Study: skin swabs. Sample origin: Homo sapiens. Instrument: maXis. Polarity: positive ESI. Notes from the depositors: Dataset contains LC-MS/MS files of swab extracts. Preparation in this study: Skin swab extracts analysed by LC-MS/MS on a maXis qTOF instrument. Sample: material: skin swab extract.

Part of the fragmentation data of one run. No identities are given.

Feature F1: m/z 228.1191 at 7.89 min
(227.1790) 11
(227.2337) 8
(228.0853) 13
(228.1204) 100

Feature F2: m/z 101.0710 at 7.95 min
(76.0269) 27
(77.4455) 13
(101.0708) 100

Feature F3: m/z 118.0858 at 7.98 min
(96.0166) 18
(118.0856) 100

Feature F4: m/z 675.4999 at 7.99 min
(101.0971) 15
(181.1060) 9
(205.1435) 10
(262.9084) 11
(271.1911) 10
(288.1958) 12
(300.2005) 10
(345.8620) 8
(348.2914) 7
(357.0759) 8
(394.3265) 10
(435.1922) 12
(498.6691) 7
(548.2512) 7
(582.2798) 14
(589.3992) 12
(590.3805) 17
(632.1075) 8
(634.3965) 9
(641.9138) 7
(657.1043) 7
(668.4601) 8
(672.4185) 17
(672.5189) 14
(672.9426) 16
(673.4406) 10
(673.5301) 9
(675.5035) 100

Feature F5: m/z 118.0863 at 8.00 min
(118.0885) 100
(118.1115) 18

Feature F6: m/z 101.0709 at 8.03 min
(101.0723) 100

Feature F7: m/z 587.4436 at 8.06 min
(80.9481) 9
(87.0739) 10
(133.0826) 11
(147.0916) 6
(177.1190) 7
(228.1211) 7
(243.1326) 9
(243.2270) 6
(243.2406) 8
(253.0423) 6
(319.2686) 14
(345.2492) 8
(372.9617) 7
(429.0979) 7
(432.2508) 6
(478.0331) 9
(487.0229) 7
(502.9604) 6
(508.8140) 6
(517.3269) 6
(527.3840) 7
(533.3690) 8
(549.3439) 14
(566.7246) 10
(569.4226) 6
(583.0799) 6
(585.4037) 6
(587.4515) 100

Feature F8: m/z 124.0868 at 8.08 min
(123.0945) 11
(123.9674) 3
(124.0876) 100
(124.1739) 1
(124.3076) 1

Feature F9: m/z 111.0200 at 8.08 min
(90.5088) 100

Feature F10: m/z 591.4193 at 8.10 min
(179.0956) 5
(185.1908) 7
(205.1416) 3
(228.1179) 5
(235.1457) 3
(248.0424) 3
(262.1072) 5
(274.8381) 3
(277.8661) 3
(289.7966) 3
(301.2057) 4
(329.1873) 3
(334.8093) 5
(392.8953) 3
(447.3924) 3
(465.7207) 3
(472.3255) 5
(474.9072) 2
(475.3245) 3
(505.3110) 4
(533.1274) 3
(542.9054) 3
(575.2780) 4
(586.6389) 3
(588.4479) 4
(589.3965) 4
(589.4426) 3
(591.4227) 100

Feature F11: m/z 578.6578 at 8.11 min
(101.0566) 7
(184.8875) 10
(185.2033) 13
(198.1452) 13
(216.9243) 12
(228.1246) 15
(230.2283) 8
(278.2035) 13
(294.0961) 6
(298.3731) 10
(320.8849) 13
(320.9132) 7
(350.9991) 8
(407.3373) 6
(447.2527) 9
(447.3017) 10
(464.7175) 6
(504.8889) 9
(517.6985) 9
(521.3488) 7
(525.3048) 7
(535.0123) 6
(565.1677) 7
(575.3912) 22
(575.8910) 32
(576.3995) 36
(577.0463) 10
(578.6598) 100

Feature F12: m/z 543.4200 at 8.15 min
(125.0934) 5
(143.1065) 7
(195.0030) 5
(198.8646) 6
(205.0130) 3
(214.0825) 5
(217.0162) 8
(227.1276) 3
(228.1288) 8
(241.0990) 5
(256.8228) 4
(274.0882) 5
(291.2101) 6
(306.2408) 4
(323.2680) 8
(343.2082) 7
(370.1355) 5
(371.1730) 4
(380.3217) 5
(389.3178) 4
(419.7132) 4
(455.3454) 6
(485.3414) 7
(506.9939) 4
(520.0251) 3
(523.8092) 4
(532.4237) 7
(543.4202) 100

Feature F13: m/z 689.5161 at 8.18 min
(102.1008) 6
(117.0939) 3
(159.1303) 4
(175.1332) 5
(187.1188) 6
(291.2064) 5
(307.2092) 4
(327.7558) 4
(345.2427) 3
(347.0430) 5
(365.1804) 4
(372.2430) 4
(376.2592) 4
(384.7378) 4
(417.2504) 3
(446.2374) 6
(447.2803) 3
(448.3096) 6
(449.0123) 4
(529.3589) 6
(531.3363) 5
(533.3224) 5
(538.3597) 6
(621.4067) 3
(680.4610) 5
(686.4421) 13
(687.7512) 4
(689.5186) 100

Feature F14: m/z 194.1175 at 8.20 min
(110.1328) 8
(194.1181) 100

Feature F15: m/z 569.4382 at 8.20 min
(118.0951) 16
(124.0882) 19
(135.0797) 27
(140.0715) 15
(147.0983) 17
(163.1339) 24
(167.0912) 21
(175.1069) 18
(177.1260) 31
(189.0344) 17
(221.1531) 23
(228.1179) 17
(261.2196) 100
(280.1790) 16
(282.3115) 25
(310.2188) 15
(313.2281) 16
(318.7738) 21
(371.0087) 23
(396.2993) 24
(416.8447) 17
(418.2611) 20
(418.3171) 16
(495.6589) 15
(550.4427) 15
(566.3298) 20
(566.6485) 15
(567.3788) 14

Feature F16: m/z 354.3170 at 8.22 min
(75.0265) 2
(77.0074) 5
(85.0967) 2
(87.0279) 2
(89.0416) 2
(97.0467) 3
(99.0624) 5
(101.0455) 3
(111.1140) 2
(112.1214) 2
(113.0769) 4
(121.0755) 3
(131.0948) 3
(147.0829) 2
(154.1069) 2
(161.1440) 2
(208.9883) 2
(239.0921) 2
(295.2623) 2
(297.8965) 2
(311.1379) 2
(313.2931) 12
(314.3051) 3
(331.3028) 44
(332.3043) 11
(333.2966) 2
(336.3025) 2
(354.3189) 100

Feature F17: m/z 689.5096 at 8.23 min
(115.0751) 11
(130.0230) 7
(171.1011) 10
(186.1206) 11
(191.1309) 8
(196.8653) 10
(207.0656) 7
(256.1586) 7
(257.2339) 9
(263.2750) 6
(273.2586) 7
(291.2147) 8
(314.2001) 7
(317.2013) 6
(323.1366) 6
(329.1921) 6
(331.2456) 6
(355.2903) 7
(383.3148) 7
(389.2429) 8
(409.9225) 6
(447.2996) 8
(505.3229) 10
(561.3558) 6
(593.4020) 7
(661.4390) 7
(685.9736) 9
(689.5141) 100

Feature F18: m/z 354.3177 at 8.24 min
(77.0177) 3
(93.0422) 2
(97.0473) 4
(101.0429) 5
(105.0554) 3
(111.1136) 2
(113.0795) 15
(117.0739) 4
(129.0635) 2
(140.0863) 2
(147.0807) 4
(148.0883) 3
(228.1091) 2
(239.8889) 3
(240.2164) 3
(265.2358) 3
(267.2573) 2
(295.2867) 8
(307.9746) 2
(313.2925) 19
(314.2928) 6
(315.3156) 2
(331.3031) 57
(332.3022) 19
(333.3078) 4
(334.3010) 2
(336.3109) 4
(354.3185) 100

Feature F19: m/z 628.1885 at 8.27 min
(85.0995) 15
(123.0805) 23
(183.9239) 18
(190.9962) 16
(198.8616) 13
(228.1188) 27
(261.2280) 18
(267.0006) 21
(281.0511) 15
(282.0634) 15
(297.0799) 13
(300.0669) 18
(309.2036) 27
(341.0178) 14
(355.0723) 25
(357.0810) 13
(371.0987) 100
(371.1613) 18
(372.1007) 31
(430.0952) 14
(431.0896) 18
(444.9644) 14
(445.1027) 24
(446.1292) 27
(489.0800) 15
(597.4066) 25
(625.4193) 18
(626.4226) 34

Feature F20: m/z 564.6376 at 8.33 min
(159.1395) 31
(191.1285) 37
(228.1235) 28
(258.8599) 8
(282.2415) 32
(282.2790) 100
(283.2924) 21
(284.8237) 20
(298.3446) 14
(299.3023) 27
(299.8407) 42
(302.8205) 18
(309.3295) 40
(310.3163) 51
(312.3059) 26
(312.3599) 29
(315.2962) 33
(328.3333) 22
(363.7784) 19
(377.2152) 26
(393.1078) 23
(439.8605) 34
(448.9823) 20
(489.1605) 29
(526.3776) 14
(534.2031) 17
(545.7651) 22
(562.6186) 24

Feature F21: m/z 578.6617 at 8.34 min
(112.1184) 6
(169.1946) 6
(171.1766) 5
(174.0486) 5
(196.8694) 4
(228.1212) 5
(255.1549) 6
(271.2563) 4
(277.1926) 4
(285.2753) 4
(298.3471) 4
(300.3523) 4
(308.0672) 3
(325.3615) 7
(339.2776) 5
(353.8043) 4
(355.8215) 3
(389.0037) 5
(418.7748) 6
(500.1706) 1
(501.7040) 5
(502.6943) 3
(537.9375) 4
(575.3722) 4
(575.8961) 16
(576.3851) 4
(576.6268) 2
(578.6555) 100

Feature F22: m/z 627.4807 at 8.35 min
(93.0721) 13
(117.0867) 13
(117.0983) 10
(133.0845) 9
(185.8856) 8
(193.1223) 10
(198.8779) 9
(220.1617) 8
(221.0923) 10
(223.0638) 11
(228.1207) 12
(233.1719) 9
(249.1634) 10
(261.1277) 10
(261.2196) 100
(262.2314) 13
(291.2109) 10
(309.2259) 10
(319.2640) 50
(319.3162) 11
(320.2773) 9
(355.0701) 17
(371.1100) 12
(372.0974) 9
(474.8721) 8
(511.4001) 9
(625.4027) 9
(627.4845) 12

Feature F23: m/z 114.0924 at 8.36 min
(113.0860) 19
(114.0299) 12
(114.0908) 100
(114.1126) 22

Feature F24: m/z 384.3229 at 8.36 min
(137.9692) 71
(145.1017) 34
(200.1738) 31
(317.8237) 57
(323.2942) 59
(382.3216) 100

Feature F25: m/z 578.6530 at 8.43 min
(80.9482) 55
(158.9671) 36
(178.0801) 17
(186.0851) 57
(194.0867) 11
(198.8643) 39
(228.1202) 100
(255.2261) 38
(265.0037) 44
(265.1214) 10
(292.2222) 26
(327.3710) 28
(345.8466) 9
(375.0345) 26
(389.2424) 35
(402.7297) 27
(408.2864) 41
(411.1687) 38
(444.0584) 56
(520.8517) 29
(574.4022) 29
(575.4014) 85
(575.8950) 59

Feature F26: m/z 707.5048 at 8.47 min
(101.0604) 4
(117.0901) 5
(168.1165) 4
(175.1269) 4
(204.1522) 5
(217.1424) 5
(219.1637) 6
(234.1792) 7
(277.9431) 4
(282.9584) 5
(291.2267) 7
(329.1905) 7
(333.3001) 4
(388.2428) 4
(392.0861) 5
(403.3193) 4
(410.2386) 4
(461.2684) 4
(487.3306) 5
(499.9017) 4
(606.3964) 4
(617.0031) 5
(660.4945) 4
(670.5139) 4
(677.9713) 4
(704.5357) 13
(705.5348) 4
(707.5078) 100

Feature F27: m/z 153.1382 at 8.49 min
(110.0750) 10
(153.1399) 100

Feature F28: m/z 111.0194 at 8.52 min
(110.0647) 30
(111.0204) 29
(111.0663) 31
(111.0932) 100

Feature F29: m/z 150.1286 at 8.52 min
(91.0478) 24
(109.0756) 21
(150.1302) 100

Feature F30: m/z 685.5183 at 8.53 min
(101.0642) 13
(101.0965) 16
(127.1471) 16
(133.0872) 16
(147.0968) 11
(151.0788) 14
(177.1283) 15
(193.1431) 16
(227.9905) 15
(228.1230) 16
(247.1124) 13
(261.2221) 100
(262.2225) 26
(301.2621) 18
(309.2057) 15
(309.2241) 20
(309.2613) 12
(319.2589) 92
(330.2437) 12
(342.7737) 14
(377.3020) 23
(490.3221) 12
(516.8361) 11
(626.8817) 14
(645.3260) 15
(683.5339) 12
(683.9189) 12
(685.5233) 34
